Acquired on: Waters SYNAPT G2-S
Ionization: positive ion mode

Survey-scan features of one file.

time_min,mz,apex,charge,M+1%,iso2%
0.63,86.953,1.5e2,-,-,-
0.63,201.861,1.5e2,-,-,-
0.63,184.991,1.3e2,-,-,-
0.63,158.003,9.6e1,-,-,-
0.67,138.972,2.5e2,-,-,-
0.67,70.942,2.5e2,-,-,-
0.67,101.940,1.9e2,-,-,-
0.67,179.916,1.6e2,-,-,-
0.67,263.899,8.7e1,-,-,-
0.69,279.862,2.9e2,-,-,-
0.69,181.934,2.8e2,-,-,-
0.69,138.965,1.7e2,-,-,-
0.69,183.920,1.1e2,-,-,-
0.69,327.861,9.4e1,-,-,-
0.71,275.886,1.7e2,-,-,-
0.71,141.002,1.7e2,-,-,-
0.71,269.912,1.1e2,-,-,-
0.72,347.815,1.4e2,-,-,-
0.72,250.952,1.4e2,-,-,-
0.72,185.891,8.9e1,-,-,-
0.74,142.963,3.5e2,-,-,-
0.74,153.911,8.8e1,-,-,-
0.75,194.116,2.0e2,-,-,-
0.75,307.862,1.7e2,-,-,-
0.75,291.861,1.6e2,-,-,-
0.75,150.914,1.3e2,-,-,-
0.75,158.972,1.1e2,-,-,-
0.75,202.893,9.1e1,-,-,-
0.76,176.983,2.0e2,-,-,-
0.76,178.907,2.0e2,-,-,-
0.76,236.936,2.0e2,-,-,-
0.76,149.023,2.0e2,-,-,-
0.76,261.907,1.1e2,-,-,-
0.76,179.928,9.1e1,-,-,-
0.78,172.976,2.5e2,-,-,-
0.78,96.971,2.0e2,-,-,-
0.78,86.017,1.2e2,-,-,-
0.78,152.980,8.9e1,-,-,-
0.78,258.861,8.8e1,-,-,-
0.79,99.969,4.0e2,-,-,-
0.79,142.966,3.2e2,-,-,-
0.79,184.884,2.6e2,-,-,-
0.79,118.086,1.8e2,-,-,-
0.79,156.889,8.4e1,-,-,-
0.81,98.970,3.2e2,-,-,-
0.81,140.995,1.8e2,-,-,-
0.81,144.981,1.3e2,-,-,-
0.81,92.967,1.1e2,-,-,-
0.82,140.967,2.2e2,-,-,-
0.82,163.039,2.0e2,-,-,-
0.82,285.847,9.8e1,-,-,-
0.84,112.956,3.8e2,-,-,-
0.84,98.985,1.7e2,-,-,-
0.84,97.960,1.3e2,-,-,-
0.84,161.096,1.3e2,-,-,-
0.84,127.956,1.1e2,-,-,-
0.84,110.973,8.4e1,-,-,-
0.88,114.966,4.4e2,-,-,-
0.88,175.919,1.9e2,-,-,-
0.88,219.935,1.1e2,-,-,-
0.88,117.934,1.1e2,-,-,-
0.89,296.904,1.2e2,-,-,-
0.89,363.789,1.2e2,-,-,-
0.89,242.883,1.2e2,-,-,-
0.89,266.883,5.9e1,-,-,-
0.90,301.074,2.5e2,-,-,-
0.90,201.890,1.5e2,-,-,-
0.90,199.181,8.8e1,-,-,-
0.92,194.117,1.9e2,-,-,-
0.92,392.811,1.8e2,-,-,-
0.92,193.907,1.5e2,-,-,-
0.92,150.913,1.1e2,-,-,-
0.92,142.984,1.0e2,-,-,-
0.92,115.979,7.8e1,-,-,-
0.93,142.959,2.2e2,-,-,-
0.93,295.834,1.7e2,-,-,-
0.93,86.953,1.5e2,-,-,-
0.93,217.856,1.5e2,-,-,-
0.93,89.939,1.5e2,-,-,-
0.93,280.869,1.2e2,-,-,-
0.93,107.960,9.9e1,-,-,-
0.93,168.952,9.7e1,-,-,-
0.95,182.961,3.3e2,-,-,-
0.96,112.954,2.4e2,-,-,-
0.96,309.936,1.9e2,-,-,-
0.96,109.969,1.8e2,-,-,-
0.96,140.961,1.8e2,-,-,-
0.96,184.884,1.8e2,-,-,-
0.96,412.760,1.4e2,-,-,-
0.98,134.943,1.9e2,-,-,-
0.98,166.959,1.9e2,-,-,-
0.98,105.962,1.6e2,-,-,-
0.99,183.112,3.3e2,-,-,-
0.99,262.853,1.7e2,-,-,-
0.99,126.987,1.5e2,-,-,-
0.99,112.967,1.2e2,-,-,-
0.99,154.983,1.0e2,-,-,-
1.01,171.150,2.5e2,-,-,-
1.01,110.008,2.0e2,-,-,-
1.02,272.946,2.0e2,-,-,-
1.02,152.946,1.9e2,-,-,-
1.02,189.942,1.0e2,-,-,-
1.04,204.958,3.2e2,-,-,-
1.04,214.916,2.6e2,-,-,-
1.04,175.956,2.5e2,-,-,-
1.04,227.969,2.0e2,-,-,-
1.04,221.962,1.5e2,-,-,-
1.04,250.952,1.2e2,-,-,-
1.04,169.068,7.6e1,-,-,-
1.05,285.100,4.5e2,-,-,-
1.05,136.972,4.2e2,-,-,-
1.05,188.986,3.7e2,-,-,-
1.05,282.903,2.8e2,-,-,-
1.05,141.108,2.2e2,-,-,-
1.08,178.028,1.8e2,-,-,-
1.08,202.927,1.4e2,-,-,-
1.08,194.938,1.4e2,-,-,-
1.08,75.003,1.0e2,-,-,-
1.10,130.966,3.8e2,-,-,-
1.10,256.970,2.1e2,-,-,-
1.10,239.999,1.1e2,-,-,-
1.10,97.960,9.2e1,-,-,-
1.10,219.055,8.4e1,-,-,-
1.11,240.999,3.2e2,-,-,-
1.12,220.932,1.6e2,-,-,-
1.12,157.102,1.3e2,-,-,-
1.14,201.000,4.4e2,-,-,-
1.14,268.908,4.2e2,-,-,-
1.14,208.941,1.6e2,-,-,-
1.14,213.166,1.3e2,-,-,-
1.14,117.935,9.9e1,-,-,-
1.15,190.936,3.0e2,-,-,-
1.15,96.972,1.2e2,-,-,-
1.15,219.896,8.9e1,-,-,-
1.17,250.898,2.0e2,-,-,-
1.17,156.889,1.5e2,-,-,-
1.17,138.963,1.2e2,-,-,-
1.17,328.878,1.1e2,-,-,-
1.18,209.981,1.2e2,-,-,-
1.18,178.908,1.1e2,-,-,-
1.18,173.930,1.0e2,-,-,-
1.20,192.946,4.6e2,-,-,-
1.20,280.869,2.8e2,-,-,-
1.20,156.041,2.4e2,-,-,-
1.20,140.998,1.3e2,-,-,-
1.20,131.950,1.2e2,-,-,-
1.20,101.940,8.8e1,-,-,-
1.20,136.059,7.9e1,-,-,-
1.21,111.968,2.9e2,-,-,-
1.21,301.072,2.9e2,-,-,-
1.21,112.955,2.0e2,-,-,-
1.21,145.035,1.8e2,-,-,-
1.21,161.012,1.8e2,-,-,-
1.21,176.984,1.5e2,-,-,-
1.21,175.918,1.5e2,-,-,-
1.23,170.976,2.6e2,-,-,-
1.23,309.852,1.9e2,-,-,-
1.23,172.977,1.9e2,-,-,-
1.23,126.986,1.6e2,-,-,-
1.23,161.095,1.4e2,-,-,-
1.23,173.076,1.1e2,-,-,-
1.23,191.917,1.0e2,-,-,-
1.24,192.948,4.0e2,-,-,-
1.24,170.979,2.5e2,-,-,-
1.24,219.934,2.4e2,-,-,-
1.24,179.916,1.8e2,-,-,-
1.24,296.904,1.8e2,-,-,-
1.24,269.907,1.7e2,-,-,-
1.24,201.864,1.7e2,-,-,-
1.24,140.069,1.3e2,-,-,-
1.24,307.860,1.3e2,-,-,-
1.24,168.996,1.1e2,-,-,-
1.26,140.966,2.7e2,-,-,-
1.26,184.992,2.3e2,-,-,-
1.26,247.890,1.9e2,-,-,-
1.26,149.023,1.8e2,-,-,-
1.26,236.939,1.7e2,-,-,-
1.29,222.959,2.4e2,-,-,-
1.29,218.927,1.7e2,-,-,-
1.29,96.972,1.1e2,-,-,-
1.29,155.972,1.1e2,-,-,-
1.31,241.883,4.2e2,-,-,-
1.31,181.932,3.7e2,-,-,-
1.31,141.984,3.1e2,-,-,-
1.31,194.940,1.5e2,-,-,-
1.32,109.969,1.8e2,-,-,-
1.32,162.938,1.8e2,-,-,-
1.32,115.966,1.6e2,-,-,-
1.32,139.086,9.5e1,-,-,-
1.34,195.911,4.7e2,-,-,-
1.34,194.117,2.8e2,-,-,-
1.34,139.963,2.2e2,-,-,-
1.34,103.955,1.6e2,-,-,-
1.34,143.959,1.6e2,-,-,-
1.34,193.904,1.3e2,-,-,-
1.34,295.834,1.3e2,-,-,-
1.34,55.934,7.1e1,-,-,-
1.35,199.181,1.5e2,-,-,-
1.35,150.914,1.5e2,-,-,-
1.37,190.932,3.8e2,-,-,-
1.37,118.087,1.6e2,-,-,-
1.39,98.970,2.8e2,-,-,-
1.39,131.929,2.3e2,-,-,-
1.39,192.942,1.7e2,-,-,-
1.40,140.961,2.9e2,-,-,-
1.40,217.858,2.8e2,-,-,-
1.40,158.960,1.6e2,-,-,-
1.40,152.979,1.5e2,-,-,-
1.40,185.892,1.5e2,-,-,-
1.40,166.957,1.2e2,-,-,-
1.40,88.014,8.3e1,-,-,-
1.42,111.969,3.7e2,-,-,-
1.42,154.987,2.7e2,-,-,-
1.42,86.018,9.1e1,-,-,-
1.43,117.935,2.4e2,-,-,-
1.43,154.982,2.3e2,-,-,-
1.43,250.951,1.7e2,-,-,-
1.43,141.936,1.6e2,-,-,-
1.43,259.893,1.1e2,-,-,-
1.45,171.149,2.2e2,-,-,-
1.45,130.966,1.9e2,-,-,-
1.45,223.905,1.4e2,-,-,-
1.45,183.108,7.5e1,-,-,-
1.46,100.933,4.1e2,-,-,-
1.46,182.961,3.0e2,-,-,-
1.46,138.988,2.2e2,-,-,-
1.46,176.985,2.0e2,-,-,-
1.46,92.966,1.8e2,-,-,-
1.46,145.035,1.7e2,-,-,-
1.46,194.938,1.5e2,-,-,-
1.46,277.880,8.6e1,-,-,-
1.50,301.075,3.1e2,-,-,-
1.50,114.969,2.8e2,-,-,-
1.50,140.992,1.0e2,-,-,-
1.51,327.857,1.4e2,-,-,-
1.51,101.940,1.3e2,-,-,-
1.51,93.974,1.3e2,-,-,-
1.51,89.940,1.1e2,-,-,-
1.51,135.990,1.1e2,-,-,-
1.51,93.000,8.1e1,-,-,-
1.53,213.888,3.6e2,-,-,-
1.53,142.961,3.0e2,-,-,-
1.53,262.854,2.7e2,-,-,-
1.53,193.907,1.5e2,-,-,-
1.53,131.081,9.4e1,-,-,-
1.53,181.985,5.8e1,-,-,-
1.54,218.866,2.6e2,-,-,-
1.54,217.862,1.3e2,-,-,-
1.56,172.975,2.0e2,-,-,-
1.56,234.864,1.8e2,-,-,-
1.56,173.869,1.7e2,-,-,-
1.56,309.935,1.5e2,-,-,-
1.56,222.958,1.4e2,-,-,-
1.56,194.933,8.4e1,-,-,-
1.57,219.934,1.4e2,-,-,-
1.57,208.942,1.2e2,-,-,-
1.57,219.895,8.9e1,-,-,-
1.59,179.918,2.1e2,-,-,-
1.59,86.953,1.5e2,-,-,-
1.59,130.967,1.1e2,-,-,-
1.59,328.875,1.0e2,-,-,-
1.60,143.959,2.3e2,-,-,-
1.60,133.926,1.2e2,-,-,-
1.61,258.884,3.7e2,-,-,-
1.61,125.985,3.2e2,-,-,-
1.61,177.948,1.2e2,-,-,-
1.61,191.143,7.2e1,-,-,-
1.63,116.976,2.4e2,-,-,-
1.64,236.937,1.5e2,-,-,-
1.66,156.041,2.5e2,-,-,-
1.66,176.985,2.3e2,-,-,-
1.66,149.022,2.0e2,-,-,-
1.66,262.860,1.3e2,-,-,-
1.66,167.917,1.2e2,-,-,-
1.66,209.979,1.1e2,-,-,-
1.67,413.263,2.2e2,-,-,-
1.67,166.957,1.7e2,-,-,-
1.67,140.995,1.3e2,-,-,-
1.67,145.954,8.8e1,-,-,-
1.67,438.793,6.3e1,-,-,-
1.71,114.965,4.8e2,-,-,-
1.71,192.939,3.4e2,-,-,-
1.71,102.013,2.5e2,-,-,-
1.71,140.969,1.9e2,-,-,-
1.71,272.877,8.2e1,-,-,-
1.71,230.867,6.1e1,-,-,-
1.73,219.935,2.3e2,-,-,-
1.73,136.062,2.2e2,-,-,-
1.73,88.981,6.4e1,-,-,-
1.73,94.469,5.9e1,-,-,-
1.73,188.938,5.1e1,-,-,-
1.74,194.937,1.2e2,-,-,-
1.74,275.888,1.0e2,-,-,-
1.75,309.850,1.9e2,-,-,-
1.75,217.105,1.3e2,-,-,-
1.75,161.095,1.2e2,-,-,-
1.75,247.892,1.1e2,-,-,-
1.75,103.956,1.1e2,-,-,-
1.75,208.941,9.8e1,-,-,-
1.75,193.905,9.6e1,-,-,-
1.75,296.904,9.2e1,-,-,-
1.77,104.008,3.0e2,-,-,-
1.77,101.965,2.5e2,-,-,-
1.77,131.950,2.4e2,-,-,-
1.77,141.004,1.2e2,-,-,-
1.77,234.931,8.1e1,-,-,-
1.78,175.919,2.3e2,-,-,-
1.78,102.955,1.0e2,-,-,-
1.80,142.964,3.5e2,-,-,-
1.80,214.917,2.7e2,-,-,-
1.80,140.966,2.5e2,-,-,-
1.80,94.966,2.0e2,-,-,-
1.80,136.921,1.4e2,-,-,-
1.80,150.912,1.0e2,-,-,-
1.81,100.957,3.7e2,-,-,-
1.81,187.126,2.6e2,-,-,-
1.83,192.943,2.4e2,-,-,-
1.83,156.889,1.3e2,-,-,-
1.83,90.976,1.2e2,-,-,-
1.83,249.885,1.2e2,-,-,-
1.83,189.933,1.1e2,-,-,-
1.84,392.810,1.8e2,-,-,-
1.84,143.957,1.3e2,-,-,-
1.86,184.885,3.9e2,-,-,-
1.86,190.933,2.6e2,-,-,-
1.86,138.972,2.2e2,-,-,-
1.86,93.974,1.7e2,-,-,-
1.87,183.113,4.3e2,-,-,-
1.87,178.909,2.0e2,-,-,-
1.87,140.991,1.0e2,-,-,-
1.88,242.887,1.3e2,-,-,-
1.88,155.975,1.2e2,-,-,-
1.88,253.854,7.4e1,-,-,-
1.92,279.862,2.1e2,-,-,-
1.92,96.972,1.6e2,-,-,-
1.92,307.856,1.6e2,-,-,-
1.92,223.908,1.0e2,-,-,-
1.92,209.982,9.7e1,-,-,-
1.92,191.917,8.3e1,-,-,-
1.93,161.011,2.0e2,-,-,-
1.93,152.056,1.7e2,-,-,-
1.93,192.940,1.5e2,-,-,-
1.93,130.966,1.4e2,-,-,-
1.93,159.969,1.2e2,-,-,-
1.95,131.930,3.0e2,-,-,-
1.95,134.941,2.5e2,-,-,-
1.95,114.961,2.3e2,-,-,-
1.95,280.869,1.7e2,-,-,-
1.95,275.887,1.2e2,-,-,-
1.95,363.786,7.2e1,-,-,-
1.96,201.863,1.8e2,-,-,-
1.96,244.866,1.1e2,-,-,-
1.96,131.080,9.1e1,-,-,-
1.98,154.983,1.8e2,-,-,-
1.98,140.069,1.6e2,-,-,-
1.98,141.935,1.4e2,-,-,-
1.98,70.942,1.3e2,-,-,-
1.99,170.977,3.2e2,-,-,-
1.99,142.966,2.4e2,-,-,-
1.99,429.236,1.2e2,-,-,-
2.01,162.935,1.5e2,-,-,-
2.01,153.911,1.4e2,-,-,-
2.04,209.925,3.4e2,-,-,-
2.04,181.932,2.3e2,-,-,-
2.04,189.937,2.0e2,-,-,-
2.04,115.963,1.7e2,-,-,-
2.04,161.097,1.5e2,-,-,-
2.04,114.984,1.5e2,-,-,-
2.05,151.921,3.5e2,-,-,-
2.05,142.960,1.9e2,-,-,-
2.05,173.079,1.8e2,-,-,-
2.05,118.087,1.6e2,-,-,-
2.05,132.993,9.5e1,-,-,-
2.07,124.955,1.8e2,-,-,-
2.07,219.932,1.3e2,-,-,-
2.07,202.893,1.2e2,-,-,-
2.07,187.126,1.2e2,-,-,-
2.08,136.929,1.9e2,-,-,-
2.08,259.886,1.2e2,-,-,-
2.09,139.962,3.3e2,-,-,-
2.09,184.992,2.7e2,-,-,-
2.09,219.895,1.2e2,-,-,-
2.09,145.036,1.1e2,-,-,-
2.09,186.900,1.1e2,-,-,-
2.09,144.981,1.0e2,-,-,-
2.09,115.978,8.0e1,-,-,-
2.13,116.976,2.5e2,-,-,-
2.13,192.950,2.3e2,-,-,-
2.13,109.970,1.8e2,-,-,-
2.13,93.013,1.2e2,-,-,-
2.13,392.817,9.9e1,-,-,-
2.14,295.837,1.6e2,-,-,-
2.14,116.932,1.3e2,-,-,-
2.14,177.126,9.6e1,-,-,-
2.16,156.041,2.6e2,-,-,-
2.16,190.935,2.0e2,-,-,-
2.16,179.917,1.6e2,-,-,-
2.16,94.962,1.0e2,-,-,-
2.16,93.974,8.0e1,-,-,-
2.17,192.947,3.3e2,-,-,-
